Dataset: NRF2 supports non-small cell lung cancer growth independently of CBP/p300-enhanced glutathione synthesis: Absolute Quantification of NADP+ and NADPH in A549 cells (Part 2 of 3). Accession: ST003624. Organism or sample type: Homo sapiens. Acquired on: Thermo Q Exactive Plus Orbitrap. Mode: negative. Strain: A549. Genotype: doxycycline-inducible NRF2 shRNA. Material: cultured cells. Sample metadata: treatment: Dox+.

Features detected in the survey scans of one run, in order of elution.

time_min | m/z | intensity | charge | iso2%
1.03 | 294.981 | 8.8e4 | - | -
1.03 | 260.995 | 8.3e4 | - | -
1.03 | 174.002 | 5.4e5 | - | -
1.03 | 121.030 | 2.3e5 | - | -
1.03 | 213.056 | 1.8e5 | - | -
1.03 | 236.919 | 1.4e5 | - | -
1.03 | 126.998 | 1.1e5 | - | -
1.03 | 158.072 | 9.2e4 | - | -
1.03 | 376.985 | 7.4e4 | - | -
1.03 | 310.955 | 7.3e4 | - | -
1.04 | 173.086 | 8.4e5 | - | -
1.04 | 210.039 | 4.1e5 | - | -
1.04 | 174.095 | 3.8e5 | - | -
1.04 | 254.961 | 1.8e5 | - | -
1.04 | 176.929 | 1.7e5 | - | -
1.04 | 68.996 | 1.3e5 | - | -
1.04 | 281.249 | 1.1e5 | - | -
1.04 | 235.018 | 9.3e4 | - | -
1.04 | 286.025 | 9.1e4 | - | -
1.04 | 293.024 | 8.6e4 | - | -
1.04 | 330.957 | 8.4e4 | - | -
1.04 | 296.988 | 8.2e4 | - | -
1.04 | 298.127 | 7.7e4 | - | -
1.04 | 204.913 | 7.2e4 | - | -
1.04 | 186.104 | 1.5e6 | - | -
1.04 | 253.031 | 5.2e5 | 1 | -
1.04 | 221.002 | 2.4e5 | - | -
1.04 | 158.995 | 2.2e5 | - | -
1.04 | 354.973 | 1.5e5 | - | -
1.04 | 150.018 | 1.4e5 | - | -
1.04 | 248.940 | 1.4e5 | - | -
1.04 | 232.020 | 8.9e4 | - | -
1.04 | 178.934 | 8.9e4 | - | -
1.04 | 232.966 | 8.3e4 | - | -
1.04 | 290.986 | 8.3e4 | - | -
1.04 | 162.961 | 7.2e4 | - | -
1.05 | 129.017 | 5.0e5 | - | -
1.05 | 262.120 | 4.8e5 | 1 | -
1.05 | 204.971 | 3.2e5 | - | -
1.05 | 329.017 | 2.0e5 | - | -
1.05 | 126.997 | 1.2e5 | - | -
1.05 | 226.013 | 1.2e5 | - | -
1.05 | 335.034 | 1.0e5 | - | -
1.05 | 272.970 | 9.2e4 | - | -
1.05 | 290.151 | 8.4e4 | - | -
1.05 | 90.972 | 7.7e4 | - | -
1.05 | 234.960 | 7.6e4 | - | -
1.06 | 256.996 | 2.1e5 | - | -
1.06 | 103.040 | 1.9e5 | - | -
1.06 | 269.005 | 1.9e5 | - | -
1.06 | 173.108 | 1.9e5 | - | -
1.06 | 236.976 | 1.4e5 | - | -
1.06 | 199.170 | 1.1e5 | - | -
1.06 | 275.013 | 1.0e5 | - | -
1.06 | 240.049 | 8.2e4 | - | -
1.06 | 265.996 | 8.1e4 | - | -
1.06 | 193.010 | 7.9e4 | - | -
1.06 | 201.038 | 8.6e5 | 1 | -
1.06 | 87.009 | 5.6e5 | - | -
1.06 | 183.993 | 2.8e5 | - | -
1.06 | 211.020 | 2.8e5 | - | -
1.06 | 113.022 | 2.4e5 | - | -
1.06 | 250.992 | 1.1e5 | - | -
1.06 | 411.020 | 7.9e4 | - | -
1.07 | 187.002 | 9.2e5 | 1 | 9
1.07 | 226.994 | 7.9e4 | - | -
1.07 | 184.977 | 9.8e4 | - | -
1.07 | 240.908 | 7.4e4 | - | -
1.08 | 247.014 | 1.2e6 | 1 | -
1.08 | 254.942 | 1.4e5 | - | -
1.08 | 186.993 | 1.4e5 | - | -
1.08 | 254.885 | 1.1e5 | - | -
1.08 | 336.945 | 1.0e5 | - | -
1.08 | 298.950 | 8.6e4 | - | -
1.08 | 84.991 | 8.1e4 | - | -
1.08 | 96.970 | 8.0e4 | - | -
1.08 | 320.971 | 7.6e4 | - | -
1.08 | 172.081 | 4.9e5 | - | -
1.08 | 119.947 | 3.4e5 | - | -
1.08 | 156.965 | 2.1e5 | - | -
1.08 | 239.015 | 1.6e5 | - | -
1.08 | 126.997 | 1.4e5 | - | -
1.08 | 296.952 | 1.2e5 | - | -
1.08 | 83.963 | 7.8e4 | - | -
1.08 | 282.976 | 7.2e4 | - | -
1.08 | 214.950 | 7.0e4 | - | -
1.09 | 146.046 | 1.3e6 | - | -
1.09 | 232.925 | 8.0e5 | - | -
1.09 | 146.966 | 6.3e5 | - | -
1.09 | 274.962 | 3.7e5 | - | -
1.09 | 286.912 | 3.7e5 | - | -
1.09 | 172.986 | 1.9e5 | - | -
1.09 | 238.968 | 1.7e5 | - | -
1.09 | 213.013 | 1.3e5 | - | -
1.09 | 121.944 | 1.2e5 | - | -
1.09 | 197.038 | 1.0e5 | - | -
1.09 | 222.937 | 1.0e5 | - | -
1.09 | 234.922 | 9.8e4 | - | -
1.09 | 280.011 | 9.6e4 | - | -
1.09 | 172.101 | 8.5e4 | - | -
1.09 | 196.900 | 8.5e4 | - | -
1.09 | 320.914 | 7.1e4 | - | -
1.09 | 112.986 | 1.3e6 | - | -
1.09 | 135.971 | 9.1e5 | - | -
1.09 | 284.991 | 8.2e5 | 1 | -
1.09 | 102.957 | 7.5e5 | - | -
1.09 | 148.980 | 4.2e5 | - | -
1.09 | 198.976 | 3.4e5 | - | -
1.09 | 300.965 | 2.4e5 | - | -
1.09 | 238.911 | 1.9e5 | - | -
1.09 | 131.062 | 1.7e5 | - | -
1.09 | 280.978 | 1.5e5 | - | -
1.09 | 356.965 | 1.4e5 | - | -
1.09 | 290.936 | 1.2e5 | - | -
1.09 | 276.959 | 1.1e5 | - | -
1.09 | 372.939 | 1.1e5 | - | -
1.09 | 214.145 | 1.1e5 | - | -
1.09 | 174.089 | 9.9e4 | - | -
1.09 | 360.977 | 9.4e4 | - | -
1.09 | 228.986 | 8.2e4 | - | -
1.10 | 146.983 | 1.3e6 | - | -
1.10 | 157.012 | 1.1e6 | 1 | -
1.10 | 132.947 | 3.8e5 | - | -
1.10 | 162.957 | 2.9e5 | - | -
1.10 | 134.944 | 1.4e5 | - | -
1.10 | 200.973 | 1.3e5 | - | -
1.10 | 164.954 | 1.1e5 | - | -
1.10 | 196.023 | 1.0e5 | - | -
1.10 | 134.895 | 9.9e5 | - | -
1.10 | 96.922 | 8.4e5 | - | -
1.10 | 172.082 | 4.3e5 | - | -
1.10 | 222.969 | 2.5e5 | - | -
1.10 | 126.998 | 1.0e5 | - | -
1.10 | 214.867 | 8.5e4 | - | -
1.10 | 63.993 | 8.0e4 | - | -
1.10 | 342.949 | 7.7e4 | - | -
1.10 | 240.926 | 7.5e4 | - | -
1.11 | 108.902 | 1.7e6 | - | -
1.11 | 160.977 | 3.0e5 | - | -
1.11 | 127.007 | 1.3e5 | - | -
1.11 | 74.962 | 1.2e5 | - | -
1.11 | 127.006 | 1.1e5 | - | -
1.11 | 254.101 | 9.6e4 | - | -
1.11 | 184.960 | 9.6e4 | - | -
1.11 | 71.014 | 6.8e5 | - | -
1.11 | 221.012 | 4.3e5 | - | -
1.11 | 126.906 | 1.6e5 | - | -
1.11 | 250.917 | 1.5e5 | - | -
1.11 | 235.954 | 1.5e5 | - | -
1.11 | 282.937 | 1.2e5 | - | -
1.11 | 217.015 | 1.1e5 | - | -
1.11 | 266.963 | 1.0e5 | - | -
1.11 | 332.921 | 1.0e5 | - | -
1.12 | 192.959 | 1.9e6 | 1 | 35
1.12 | 150.948 | 2.3e5 | - | -
1.12 | 232.890 | 1.1e5 | - | -
1.12 | 234.887 | 8.1e4 | - | -
1.12 | 262.943 | 7.9e4 | - | -
1.12 | 260.946 | 2.5e5 | - | -
1.12 | 194.989 | 2.4e5 | - | -
1.12 | 244.072 | 1.4e5 | - | -
1.12 | 252.914 | 1.2e5 | - | -
1.12 | 132.921 | 1.2e5 | - | -
1.12 | 286.949 | 9.7e4 | - | -
1.12 | 224.966 | 8.4e4 | - | -
1.12 | 152.946 | 8.0e4 | - | -
1.12 | 308.876 | 7.6e4 | - | -
1.12 | 276.920 | 7.0e4 | - | -
1.13 | 102.957 | 1.4e6 | - | -
1.13 | 136.892 | 6.2e5 | - | -
1.13 | 80.917 | 4.6e5 | - | -
1.13 | 78.919 | 4.2e5 | - | -
1.13 | 195.811 | 4.2e5 | - | -
1.13 | 114.025 | 2.5e5 | - | -
1.13 | 199.805 | 2.5e5 | - | -
1.13 | 232.998 | 2.5e5 | - | -
1.13 | 135.895 | 2.2e5 | - | -
1.13 | 190.055 | 1.8e5 | - | -
1.13 | 206.981 | 1.4e5 | - | -
1.13 | 169.834 | 1.3e5 | - | -
1.13 | 198.925 | 1.2e5 | - | -
1.13 | 167.837 | 1.0e5 | - | -
1.13 | 214.884 | 8.8e4 | - | -
1.13 | 474.625 | 7.5e4 | - | -
1.13 | 204.942 | 7.2e4 | - | -
1.13 | 250.861 | 7.2e4 | - | -
1.13 | 115.021 | 9.9e5 | - | -
1.13 | 329.923 | 8.1e5 | - | -
1.13 | 155.911 | 7.2e5 | - | -
1.13 | 288.986 | 6.6e5 | - | -
1.13 | 293.051 | 6.4e5 | 1 | -
1.13 | 157.908 | 4.9e5 | - | -
1.13 | 148.008 | 2.8e5 | - | -
1.13 | 98.025 | 2.8e5 | - | -
1.13 | 228.870 | 1.9e5 | - | -
1.13 | 292.055 | 1.6e5 | - | -
1.13 | 182.930 | 1.4e5 | - | -
1.13 | 287.990 | 1.4e5 | - | -
1.13 | 84.046 | 1.4e5 | - | -
1.13 | 256.959 | 1.1e5 | - | -
